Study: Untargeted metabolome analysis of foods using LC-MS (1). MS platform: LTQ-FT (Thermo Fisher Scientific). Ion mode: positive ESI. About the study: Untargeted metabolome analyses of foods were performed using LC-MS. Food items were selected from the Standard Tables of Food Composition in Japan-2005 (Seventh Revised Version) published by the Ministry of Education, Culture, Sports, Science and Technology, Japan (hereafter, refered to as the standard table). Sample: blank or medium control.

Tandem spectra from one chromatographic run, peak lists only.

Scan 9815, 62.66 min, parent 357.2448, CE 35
# > 30 %
339.202
# 5–30 %
321.215

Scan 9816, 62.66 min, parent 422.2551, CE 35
# > 30 %
140.965 / 170.995 / 285.903 / 355.343 / 386.951 / 403.802

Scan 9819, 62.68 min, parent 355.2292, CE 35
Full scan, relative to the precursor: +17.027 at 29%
# > 30 %
339.242
# 5–30 %
321.127
# ≤ 5 %
213.087

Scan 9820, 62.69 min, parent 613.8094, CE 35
# > 30 %
595.736
# 5–30 %
235.042 / 398.295 / 411.371 / 465.384 / 539.427 / 577.137 / 578.329 / 593.067 / 593.750 / 603.742

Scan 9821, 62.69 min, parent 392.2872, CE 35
# > 30 %
148.958 / 150.076 / 279.052 / 279.980 / 304.090
# 5–30 %
120.974 / 128.155 / 138.973 / 146.813 / 154.924 / 166.883 / 202.175 / 203.254 / 216.926 / 258.038 / 260.971 / 282.840 / 328.845 / 332.085 / 343.145 / 374.334 / 375.271

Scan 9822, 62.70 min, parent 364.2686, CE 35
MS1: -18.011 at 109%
# > 30 %
346.334
# 5–30 %
111.147 / 117.083 / 120.978 / 156.847 / 160.965 / 163.106 / 164.792 / 195.117 / 209.034 / 223.753 / 295.030 / 304.002 / 307.114 / 315.246 / 323.021 / 329.341 / 340.815 / 343.883 / 345.680 / 347.210 / 355.422

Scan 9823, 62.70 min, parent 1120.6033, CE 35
# > 30 %
339.229 / 352.787 / 766.356 / 990.023
# 5–30 %
778.791

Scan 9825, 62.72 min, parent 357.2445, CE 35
# > 30 %
339.256
# 5–30 %
171.221 / 172.864 / 201.243 / 259.828 / 272.966
# ≤ 5 %
135.126

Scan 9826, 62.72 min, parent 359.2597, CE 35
# > 30 %
341.188
# 5–30 %
251.218 / 323.295 / 342.004

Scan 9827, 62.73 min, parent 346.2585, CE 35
# > 30 %
132.851 / 275.235 / 301.374 / 315.055 / 328.196 / 329.052
# 5–30 %
123.129 / 141.165 / 149.194 / 177.202 / 213.219 / 222.826 / 234.997 / 241.037 / 297.255 / 304.220 / 304.989 / 310.181 / 310.890 / 316.141 / 323.150 / 331.723

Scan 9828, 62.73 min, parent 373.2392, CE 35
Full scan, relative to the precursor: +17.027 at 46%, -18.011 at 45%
# > 30 %
355.346
# 5–30 %
265.325 / 279.729 / 295.822 / 310.225 / 324.358 / 327.391 / 342.259 / 352.657 / 354.673 / 356.136
# ≤ 5 %
147.917 / 173.043 / 197.090 / 271.057 / 276.277

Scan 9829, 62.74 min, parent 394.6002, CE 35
# > 30 %
341.315 / 376.415 / 377.377 / 387.321
# 5–30 %
359.237

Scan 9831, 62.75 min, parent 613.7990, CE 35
# > 30 %
351.397 / 364.331 / 419.323 / 494.113
# 5–30 %
350.210 / 571.284

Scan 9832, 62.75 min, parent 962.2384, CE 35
# > 30 %
829.660 / 865.713 / 887.795 / 902.976 / 908.058 / 921.010 / 925.942
# 5–30 %
944.318

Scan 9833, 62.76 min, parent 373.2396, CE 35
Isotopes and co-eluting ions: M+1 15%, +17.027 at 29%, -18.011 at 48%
# > 30 %
355.133
# 5–30 %
200.225 / 204.934 / 243.196 / 245.250 / 279.204 / 281.292 / 288.982 / 327.151 / 332.102 / 345.165 / 352.247 / 353.917 / 356.186 / 363.990
# ≤ 5 %
247.118 / 305.130

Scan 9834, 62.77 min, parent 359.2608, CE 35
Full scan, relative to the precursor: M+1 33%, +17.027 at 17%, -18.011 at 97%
# > 30 %
341.065
# 5–30 %
269.175

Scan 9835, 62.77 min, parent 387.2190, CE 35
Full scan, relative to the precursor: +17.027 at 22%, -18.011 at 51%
# > 30 %
124.986 / 196.838 / 341.175 / 342.975 / 369.121
# 5–30 %
218.942 / 277.215 / 319.342

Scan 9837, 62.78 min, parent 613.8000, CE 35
# > 30 %
352.221 / 481.495 / 537.907
# 5–30 %
375.725 / 418.327 / 422.365 / 532.207 / 559.132

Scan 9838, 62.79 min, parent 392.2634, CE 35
# > 30 %
142.871 / 149.882 / 279.956 / 343.403 / 374.823
# 5–30 %
140.874 / 148.917 / 150.848 / 182.962 / 203.001 / 205.049 / 252.110 / 254.931 / 268.796 / 276.099 / 278.271 / 279.231 / 289.180 / 303.928 / 305.979 / 323.064 / 333.348

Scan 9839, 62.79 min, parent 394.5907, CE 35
# > 30 %
376.239 / 377.235
# 5–30 %
166.984 / 249.315 / 261.909 / 266.229 / 341.331 / 353.107 / 356.162 / 359.137 / 372.393
# ≤ 5 %
275.096 / 363.419

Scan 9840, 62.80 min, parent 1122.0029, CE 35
# > 30 %
890.035 / 989.981
# 5–30 %
554.992 / 645.183 / 666.100 / 766.299 / 778.174 / 791.207 / 877.881 / 879.227 / 970.166 / 991.029
# ≤ 5 %
458.868 / 778.779 / 897.157

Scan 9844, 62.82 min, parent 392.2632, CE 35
# > 30 %
148.986 / 149.970 / 166.795 / 260.916 / 343.103 / 374.396 / 375.126
# 5–30 %
157.130 / 165.181 / 168.043 / 204.985 / 213.946 / 215.193 / 253.237 / 262.032 / 279.060 / 280.270 / 309.049 / 318.079 / 356.185 / 356.950 / 370.432

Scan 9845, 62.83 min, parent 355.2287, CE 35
# > 30 %
313.921 / 337.193
# 5–30 %
151.171 / 213.224 / 309.277 / 338.110
# ≤ 5 %
209.067

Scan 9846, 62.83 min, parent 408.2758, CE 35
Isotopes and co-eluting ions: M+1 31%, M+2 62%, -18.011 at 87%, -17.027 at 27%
# > 30 %
135.164 / 391.059
# 5–30 %
195.241 / 203.201 / 298.840 / 360.080

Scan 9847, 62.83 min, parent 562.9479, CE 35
# > 30 %
506.251 / 520.219 / 545.075
# 5–30 %
494.998 / 519.167 / 527.183 / 536.030

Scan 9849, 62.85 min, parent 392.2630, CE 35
# > 30 %
148.995 / 150.062 / 167.087 / 278.898 / 279.924 / 299.790 / 343.056 / 374.288
# 5–30 %
123.076 / 127.093 / 139.042 / 151.005 / 159.102 / 192.964 / 201.158 / 276.004 / 289.050 / 320.844 / 339.279 / 348.385 / 378.063 / 383.450

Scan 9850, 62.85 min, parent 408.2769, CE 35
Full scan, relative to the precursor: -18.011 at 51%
# > 30 %
372.025 / 377.293 / 389.986 / 390.832 / 391.453
# 5–30 %
127.168 / 140.884 / 241.230 / 265.233 / 298.040 / 345.035 / 350.382 / 358.743 / 367.213

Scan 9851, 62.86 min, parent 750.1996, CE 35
# > 30 %
714.293

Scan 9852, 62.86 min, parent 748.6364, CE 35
# > 30 %
576.996 / 690.990 / 695.004 / 702.198 / 705.105

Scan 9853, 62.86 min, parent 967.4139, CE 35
# > 30 %
347.225 / 480.676

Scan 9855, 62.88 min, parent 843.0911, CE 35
# > 30 %
737.524
# 5–30 %
781.826

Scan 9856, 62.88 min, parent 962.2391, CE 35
# > 30 %
501.868

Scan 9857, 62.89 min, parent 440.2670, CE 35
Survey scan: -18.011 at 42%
# > 30 %
167.037 / 175.148 / 277.182 / 353.173 / 365.953 / 370.016 / 394.183 / 398.766 / 405.012 / 421.969 / 422.717 / 423.348
# 5–30 %
124.988 / 195.126 / 235.132 / 243.255 / 278.062 / 380.110 / 387.305 / 408.296

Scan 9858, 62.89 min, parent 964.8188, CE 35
# > 30 %
361.317 / 930.003

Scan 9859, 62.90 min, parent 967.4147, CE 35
# > 30 %
881.832 / 889.486 / 964.332
# 5–30 %
326.978 / 562.962 / 696.049 / 715.985 / 814.835 / 902.891 / 948.077 / 949.079

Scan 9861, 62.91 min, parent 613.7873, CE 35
# > 30 %
331.726 / 338.954 / 569.721 / 579.496 / 580.181 / 595.351 / 596.400
# 5–30 %
307.310 / 329.263 / 330.296 / 395.011 / 413.197 / 420.814 / 497.426 / 512.182 / 539.060 / 540.420 / 571.607 / 594.574 / 610.945

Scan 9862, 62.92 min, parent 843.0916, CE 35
# > 30 %
580.442 / 752.955 / 769.019 / 773.219 / 802.018 / 825.351
# 5–30 %
263.176 / 365.731 / 824.005 / 826.235

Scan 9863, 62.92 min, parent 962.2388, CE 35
# > 30 %
868.814
# 5–30 %
372.138

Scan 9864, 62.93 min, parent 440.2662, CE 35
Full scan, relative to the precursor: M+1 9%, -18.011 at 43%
# > 30 %
155.200 / 159.125 / 209.227 / 261.076 / 366.295 / 399.421 / 403.705 / 404.945 / 422.385
# 5–30 %
133.039 / 189.128 / 283.155 / 369.253 / 387.063

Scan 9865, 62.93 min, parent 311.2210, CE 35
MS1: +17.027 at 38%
# > 30 %
293.274
# 5–30 %
195.232 / 241.028 / 251.215 / 257.215 / 275.336 / 302.208
# ≤ 5 %
237.055 / 239.004 / 265.194

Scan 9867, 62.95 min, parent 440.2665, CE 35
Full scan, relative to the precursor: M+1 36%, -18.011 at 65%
# > 30 %
143.001 / 175.050 / 189.097 / 195.220 / 287.225 / 295.247 / 311.225 / 386.226 / 396.148 / 404.701 / 422.249 / 423.351
# 5–30 %
159.196 / 163.109 / 187.190 / 215.248 / 241.252 / 247.049 / 339.210 / 388.468 / 391.212 / 405.489

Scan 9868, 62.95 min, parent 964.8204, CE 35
# > 30 %
832.450 / 861.263 / 875.023 / 896.814 / 934.502

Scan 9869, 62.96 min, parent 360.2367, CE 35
# > 30 %
289.169 / 342.197
# 5–30 %
136.978 / 219.155 / 225.087 / 233.177 / 239.133 / 256.967 / 271.253 / 311.090 / 323.888 / 324.920 / 343.038 / 351.084
# ≤ 5 %
196.956 / 253.264 / 306.853 / 315.259

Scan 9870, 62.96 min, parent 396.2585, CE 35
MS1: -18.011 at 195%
# > 30 %
378.182
# 5–30 %
122.978 / 153.148 / 248.097 / 298.225 / 338.058 / 343.985 / 347.085 / 352.365 / 355.257 / 368.983 / 379.068 / 381.675
# ≤ 5 %
195.111 / 275.264

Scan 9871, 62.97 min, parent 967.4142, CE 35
# > 30 %
880.449 / 940.270
# 5–30 %
678.818

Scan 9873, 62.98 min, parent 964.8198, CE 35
# > 30 %
560.473 / 919.523

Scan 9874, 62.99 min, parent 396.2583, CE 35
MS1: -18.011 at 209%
# > 30 %
378.156
# 5–30 %
133.055 / 135.044 / 145.139 / 266.940 / 296.364 / 342.954 / 355.385 / 360.127 / 366.164 / 379.353

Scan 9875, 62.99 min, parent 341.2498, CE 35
# > 30 %
323.340
# 5–30 %
161.185 / 173.129 / 193.120 / 226.003 / 253.309 / 305.302

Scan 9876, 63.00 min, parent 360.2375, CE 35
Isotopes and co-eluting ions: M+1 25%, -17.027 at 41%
# > 30 %
199.051 / 203.207 / 207.070 / 231.010 / 233.241 / 243.153 / 251.082 / 275.327 / 289.197 / 297.122 / 310.019 / 325.322 / 342.185 / 343.318
# 5–30 %
144.938 / 205.021 / 225.116 / 265.309 / 278.901 / 311.121 / 318.960 / 328.782

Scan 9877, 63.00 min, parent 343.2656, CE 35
# > 30 %
325.273
# 5–30 %
307.341 / 325.953
# ≤ 5 %
123.025

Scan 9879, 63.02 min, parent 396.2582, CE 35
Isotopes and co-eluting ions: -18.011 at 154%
# > 30 %
338.297 / 378.306 / 379.243
# 5–30 %
342.021 / 370.208 / 373.357 / 387.371

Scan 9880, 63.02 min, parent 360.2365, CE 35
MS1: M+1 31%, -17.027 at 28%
# > 30 %
253.264 / 288.979 / 342.298 / 343.158
# 5–30 %
137.132 / 147.089 / 159.020 / 165.048 / 167.132 / 169.006 / 172.981 / 175.162 / 178.985 / 219.094 / 221.227 / 225.284 / 231.981 / 237.290 / 248.980 / 251.292 / 271.317 / 293.204

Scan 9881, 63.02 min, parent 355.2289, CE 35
# > 30 %
113.136 / 311.307 / 314.021 / 337.272
# 5–30 %
148.959 / 197.075 / 251.049 / 291.306 / 297.032 / 331.306 / 332.167

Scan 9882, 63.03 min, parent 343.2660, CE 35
# > 30 %
325.218
# 5–30 %
285.263 / 290.222 / 340.913

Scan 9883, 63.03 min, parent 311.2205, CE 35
# > 30 %
293.155
# 5–30 %
253.051 / 275.310 / 283.172
# ≤ 5 %
195.083 / 251.236

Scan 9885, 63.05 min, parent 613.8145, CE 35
# > 30 %
515.465 / 555.269 / 567.775 / 582.398 / 593.940 / 595.318 / 605.330
# 5–30 %
343.941 / 386.031 / 411.371 / 466.544 / 498.073 / 533.296 / 559.812

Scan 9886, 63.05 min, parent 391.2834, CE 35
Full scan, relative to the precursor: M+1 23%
# > 30 %
149.115 / 166.984 / 280.239 / 356.961
# 5–30 %
121.148 / 135.019 / 150.117 / 150.969 / 167.998 / 190.956 / 210.812 / 213.125 / 243.193 / 259.947 / 261.040 / 262.181 / 317.697 / 325.289 / 351.001 / 374.308
# ≤ 5 %
225.202 / 289.362

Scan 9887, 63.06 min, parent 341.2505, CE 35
# > 30 %
323.308
# 5–30 %
305.216 / 321.987
# ≤ 5 %
150.908

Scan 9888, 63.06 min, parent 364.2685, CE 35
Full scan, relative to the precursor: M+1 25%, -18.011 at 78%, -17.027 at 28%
# > 30 %
174.805 / 239.080 / 241.024 / 314.846 / 329.357 / 346.266 / 347.072

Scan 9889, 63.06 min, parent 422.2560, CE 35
# > 30 %
168.988 / 187.164 / 275.311 / 281.188 / 297.358 / 337.110 / 391.148 / 404.239
# 5–30 %
123.000 / 213.068 / 234.832 / 311.322 / 341.123 / 405.156
